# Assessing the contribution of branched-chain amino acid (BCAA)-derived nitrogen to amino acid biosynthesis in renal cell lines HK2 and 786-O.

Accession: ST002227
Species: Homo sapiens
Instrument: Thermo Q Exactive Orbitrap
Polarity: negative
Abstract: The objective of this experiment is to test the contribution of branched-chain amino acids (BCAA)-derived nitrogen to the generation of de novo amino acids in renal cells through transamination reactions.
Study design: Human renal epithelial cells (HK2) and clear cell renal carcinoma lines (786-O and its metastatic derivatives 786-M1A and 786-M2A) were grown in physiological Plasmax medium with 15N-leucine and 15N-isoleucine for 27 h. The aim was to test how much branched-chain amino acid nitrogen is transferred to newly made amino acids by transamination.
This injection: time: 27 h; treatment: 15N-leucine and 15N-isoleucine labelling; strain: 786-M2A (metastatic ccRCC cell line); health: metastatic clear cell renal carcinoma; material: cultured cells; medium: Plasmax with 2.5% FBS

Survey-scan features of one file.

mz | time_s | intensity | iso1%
183.015 | 314 | 1.3e5 | -
78.919 | 315 | 1.7e5 | -
129.092 | 316 | 4.5e5 | -
105.019 | 316 | 2.5e5 | -
121.029 | 318 | 7.0e5 | -
85.029 | 318 | 2.2e5 | -
125.900 | 319 | 2.1e5 | -
127.040 | 320 | 5.3e4 | -
80.917 | 322 | 3.3e5 | -
174.961 | 323 | 6.8e4 | -
78.919 | 324 | 3.7e5 | -
140.978 | 324 | 9.1e4 | -
158.851 | 324 | 6.1e4 | -
95.980 | 325 | 3.5e5 | -
116.071 | 325 | 2.9e5 | -
268.739 | 325 | 5.5e4 | -
155.946 | 327 | 8.4e4 | -
400.867 | 328 | 1.2e5 | -
94.993 | 328 | 5.6e4 | -
243.061 | 329 | 2.0e5 | 15
183.082 | 329 | 1.8e5 | -
160.849 | 329 | 1.1e5 | -
377.982 | 329 | 6.0e4 | -
129.092 | 330 | 4.5e5 | -
226.760 | 330 | 9.3e4 | -
219.143 | 330 | 5.7e4 | -
138.019 | 332 | 6.4e5 | -
142.917 | 332 | 4.8e5 | -
171.847 | 332 | 3.5e5 | -
302.006 | 332 | 2.5e5 | 11
334.895 | 332 | 1.7e5 | -
146.082 | 332 | 8.1e4 | -
410.835 | 332 | 5.1e4 | -
167.851 | 333 | 8.1e5 | -
224.762 | 333 | 3.5e5 | -
258.781 | 333 | 1.7e5 | -
249.781 | 333 | 1.7e5 | -
294.903 | 333 | 1.6e5 | -
251.779 | 333 | 1.2e5 | -
247.783 | 333 | 9.7e4 | -
